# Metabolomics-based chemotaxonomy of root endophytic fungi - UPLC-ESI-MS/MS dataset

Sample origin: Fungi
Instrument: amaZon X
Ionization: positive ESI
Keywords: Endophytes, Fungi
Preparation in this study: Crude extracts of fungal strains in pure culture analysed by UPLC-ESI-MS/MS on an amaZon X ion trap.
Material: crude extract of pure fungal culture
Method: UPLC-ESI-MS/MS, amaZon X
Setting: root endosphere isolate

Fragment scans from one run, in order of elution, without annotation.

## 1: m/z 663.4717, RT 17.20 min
mz | Relative
297.286 | 0.02
495.298 | 0.33
496.285 | 0.21
543.432 | 0.09
544.333 | 0.02
551.285 | 0.97
551.752 | 0.02
552.241 | 0.34
607.305 | 1.00
607.856 | 0.03
608.281 | 0.33
609.262 | 0.02
645.448 | 0.03

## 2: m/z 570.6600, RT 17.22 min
mz | Relative
177.108 | 0.04
221.146 | 0.04
271.252 | 0.04
283.108 | 0.06
371.201 | 1.00
372.209 | 0.22
493.347 | 0.15
494.271 | 0.06
551.364 | 0.04
552.366 | 0.05
552.612 | 0.03
553.346 | 0.84
554.356 | 0.31
555.445 | 0.04

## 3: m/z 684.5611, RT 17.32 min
mz | Relative
268.943 | 0.07
325.027 | 0.03
326.980 | 0.04
355.056 | 0.18
356.016 | 0.06
358.925 | 0.05
359.947 | 0.03
365.009 | 0.02
429.052 | 1.00
430.017 | 0.27
431.036 | 0.09
445.082 | 0.03
666.600 | 0.17
667.547 | 0.10

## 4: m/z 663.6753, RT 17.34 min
mz | Relative
495.297 | 0.24
496.296 | 0.20
497.310 | 0.03
543.303 | 0.05
551.282 | 1.00
552.288 | 0.38
553.288 | 0.04
607.298 | 0.96
607.766 | 0.02
608.306 | 0.29

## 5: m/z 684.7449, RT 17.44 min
mz | Relative
268.976 | 0.04
355.053 | 0.21
356.084 | 0.05
357.047 | 0.03
359.004 | 0.03
374.808 | 0.04
393.415 | 0.04
428.353 | 0.03
429.046 | 1.00
430.003 | 0.32
431.010 | 0.17
445.024 | 0.03
666.602 | 0.06
667.707 | 0.05

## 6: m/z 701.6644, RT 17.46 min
mz | Relative
232.864 | 0.63
233.109 | 1.00
268.943 | 0.48
291.127 | 0.45
309.208 | 0.60
355.086 | 0.74
371.042 | 0.72
429.065 | 0.59
444.659 | 0.46
445.928 | 0.44
503.312 | 0.72
656.403 | 0.54
683.427 | 0.69
684.465 | 0.68

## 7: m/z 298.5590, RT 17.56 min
mz | Relative
109.083 | 0.13
179.981 | 0.45
181.116 | 0.20
213.219 | 0.33
229.084 | 0.10
230.241 | 0.16
233.130 | 0.14
239.178 | 0.13
241.115 | 0.19
242.209 | 0.10
252.732 | 1.00
279.305 | 0.14
280.113 | 0.38
281.041 | 0.45

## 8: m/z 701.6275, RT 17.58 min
mz | Relative
233.046 | 0.77
309.299 | 0.38
426.386 | 0.36
475.144 | 0.32
482.308 | 0.42
483.262 | 0.59
503.239 | 0.48
541.264 | 0.40
588.378 | 0.96
597.396 | 0.42
621.361 | 0.41
682.466 | 0.50
683.475 | 1.00
685.332 | 0.33

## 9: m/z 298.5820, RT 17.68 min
mz | Relative
133.084 | 0.25
179.053 | 0.30
179.930 | 0.27
239.995 | 0.24
243.106 | 0.38
250.749 | 0.88
252.178 | 0.34
252.892 | 1.00
267.204 | 0.32
270.243 | 0.31
280.013 | 0.31
280.176 | 0.30
281.155 | 0.27
282.897 | 0.23

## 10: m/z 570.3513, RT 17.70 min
mz | Relative
177.158 | 0.06
227.167 | 0.08
315.203 | 0.05
371.172 | 1.00
372.151 | 0.16
548.717 | 0.05
550.559 | 0.08
551.367 | 0.18
552.402 | 0.07
553.296 | 0.81
553.472 | 0.12
554.317 | 0.33
555.369 | 0.06
560.750 | 0.08

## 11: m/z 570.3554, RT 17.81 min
mz | Relative
176.954 | 0.05
221.132 | 0.05
309.136 | 0.04
327.172 | 0.06
371.204 | 1.00
372.227 | 0.08
525.245 | 0.04
550.548 | 0.06
551.162 | 0.09
551.540 | 0.11
552.127 | 0.07
552.559 | 0.04
553.323 | 0.99
554.320 | 0.20

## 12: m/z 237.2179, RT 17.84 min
mz | Relative
108.020 | 0.03
118.026 | 1.00
149.969 | 0.10
177.084 | 0.06
177.944 | 0.07
195.023 | 0.21

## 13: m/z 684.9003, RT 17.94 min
mz | Relative
282.280 | 0.03
355.037 | 0.04
429.045 | 0.15
430.004 | 0.08
630.483 | 0.03
631.672 | 0.02
648.624 | 0.11
649.684 | 0.04
666.640 | 1.00
667.596 | 0.47
667.888 | 0.04
668.570 | 0.12

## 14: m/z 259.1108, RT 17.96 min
mz | Relative
100.106 | 0.16
158.075 | 0.15
173.977 | 1.00
207.115 | 0.08
210.928 | 0.08
217.857 | 0.06
230.234 | 0.13
230.839 | 0.09
233.795 | 0.21
235.912 | 0.15
239.098 | 0.23
240.122 | 0.31
243.869 | 0.07
245.084 | 0.08

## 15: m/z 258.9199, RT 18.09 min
mz | Relative
118.991 | 0.25
157.178 | 0.14
158.186 | 0.15
173.979 | 1.00
181.178 | 0.28
187.179 | 0.15
200.218 | 0.12
216.935 | 0.22
230.261 | 0.42
233.808 | 0.75
235.779 | 0.41
239.025 | 0.20
240.114 | 0.70
241.928 | 0.32

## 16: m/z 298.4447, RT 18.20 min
mz | Relative
107.133 | 0.06
153.065 | 0.04
175.084 | 0.05
180.050 | 0.63
181.160 | 0.04
185.999 | 0.23
223.073 | 0.06
273.717 | 0.08
275.833 | 0.05
278.871 | 0.07
279.212 | 0.25
279.708 | 0.22
280.066 | 1.00
280.911 | 0.10

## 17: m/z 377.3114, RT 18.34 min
mz | Relative
155.110 | 0.10
157.063 | 0.12
159.113 | 0.15
171.181 | 0.09
195.088 | 0.22
197.081 | 0.11
211.166 | 0.10
249.105 | 0.25
251.159 | 1.00
252.167 | 0.26
253.168 | 0.20
293.151 | 0.18
307.227 | 0.09
361.292 | 0.16

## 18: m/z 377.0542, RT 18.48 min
mz | Relative
157.124 | 0.23
159.100 | 0.23
171.130 | 0.15
195.120 | 0.10
197.079 | 0.16
223.121 | 0.11
249.106 | 0.24
250.106 | 0.06
251.123 | 1.00
252.110 | 0.17
253.144 | 0.13
291.160 | 0.06
293.142 | 0.12
361.376 | 0.08

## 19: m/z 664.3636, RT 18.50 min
mz | Relative
495.174 | 0.17
497.266 | 0.07
543.344 | 0.48
544.382 | 0.19
549.239 | 0.08
551.267 | 0.63
552.281 | 0.32
553.207 | 0.10
566.715 | 0.14
597.510 | 0.09
607.343 | 1.00
608.321 | 0.22
609.322 | 0.08
617.533 | 0.10

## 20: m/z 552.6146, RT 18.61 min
mz | Relative
361.885 | 1.00
362.904 | 0.16
490.673 | 0.16
490.951 | 0.12
491.168 | 0.09
491.418 | 0.11
491.723 | 0.11
492.076 | 0.12
492.296 | 0.12
492.980 | 0.15
493.364 | 0.09
493.999 | 0.12
495.953 | 0.10
523.557 | 0.17

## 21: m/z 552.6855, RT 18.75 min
mz | Relative
359.876 | 0.19
361.864 | 1.00
489.657 | 0.13
491.137 | 0.17
491.472 | 0.17
491.866 | 0.12
492.217 | 0.22
492.737 | 0.15
493.321 | 0.14
494.490 | 0.14
494.942 | 0.11
497.486 | 0.12
523.467 | 0.23
523.832 | 0.11

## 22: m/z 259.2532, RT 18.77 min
mz | Relative
123.022 | 0.09
173.977 | 0.79
175.146 | 0.10
207.147 | 0.09
213.037 | 0.52
217.000 | 0.11
227.179 | 0.09
230.922 | 0.15
235.828 | 1.00
238.053 | 0.21
239.852 | 0.17
240.132 | 0.10
241.881 | 0.31
250.116 | 0.07

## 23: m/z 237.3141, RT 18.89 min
mz | Relative
102.047 | 0.05
108.013 | 0.04
118.034 | 1.00
123.161 | 0.03
149.967 | 0.07
176.958 | 0.11
177.085 | 0.03
195.006 | 0.30
206.978 | 0.02
217.150 | 0.07
217.920 | 0.02
218.996 | 0.07
229.210 | 0.02

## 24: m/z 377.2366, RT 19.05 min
mz | Relative
147.178 | 0.40
155.046 | 0.40
157.129 | 0.29
159.032 | 0.31
197.136 | 0.41
239.272 | 0.20
249.162 | 0.32
251.111 | 1.00
252.138 | 0.21
253.149 | 0.43
293.115 | 0.32
307.301 | 0.27
320.741 | 0.27
360.026 | 0.26

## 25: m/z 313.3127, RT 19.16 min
mz | Relative
109.131 | 0.72
111.062 | 0.60
132.990 | 0.46
137.093 | 0.45
157.115 | 0.73
166.896 | 0.52
179.116 | 0.64
234.054 | 0.59
238.209 | 0.60
238.959 | 0.48
239.239 | 0.85
257.133 | 1.00
295.209 | 0.50
296.146 | 0.47

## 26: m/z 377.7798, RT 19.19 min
mz | Relative
157.127 | 0.27
158.056 | 0.15
159.130 | 0.40
197.048 | 0.18
199.125 | 0.30
201.224 | 0.15
226.102 | 0.15
250.831 | 0.16
251.157 | 0.80
252.189 | 0.47
253.132 | 1.00
285.265 | 0.17
295.207 | 0.26
309.217 | 0.44

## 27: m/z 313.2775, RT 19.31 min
mz | Relative
103.121 | 0.47
146.991 | 0.37
168.991 | 0.35
205.047 | 0.33
231.087 | 0.83
240.153 | 0.42
257.176 | 1.00
258.239 | 0.72
269.209 | 0.77
276.991 | 0.79
279.271 | 0.35
294.209 | 0.32
296.683 | 0.55
303.304 | 0.65

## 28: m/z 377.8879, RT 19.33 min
mz | Relative
157.029 | 0.36
159.060 | 0.80
171.118 | 0.54
199.163 | 0.85
209.107 | 0.25
211.184 | 0.25
213.200 | 0.42
251.153 | 0.92
253.149 | 1.00
255.199 | 0.37
293.192 | 0.42
295.248 | 0.65
309.235 | 0.80
354.890 | 0.25

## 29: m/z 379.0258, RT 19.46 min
mz | Relative
157.078 | 0.24
159.131 | 0.44
171.128 | 0.46
185.080 | 0.25
197.163 | 0.22
215.131 | 0.17
225.286 | 0.24
227.175 | 0.16
252.175 | 0.25
253.156 | 1.00
281.168 | 0.18
293.198 | 0.21
295.109 | 0.28
309.253 | 0.72

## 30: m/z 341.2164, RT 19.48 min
mz | Relative
149.141 | 0.41
181.116 | 0.34
247.234 | 0.65
265.185 | 1.00
265.334 | 0.33
285.230 | 0.66
290.053 | 0.84
304.178 | 0.40
305.273 | 0.37
320.043 | 0.40
321.903 | 0.41
324.363 | 0.61
330.334 | 0.99
331.699 | 0.68
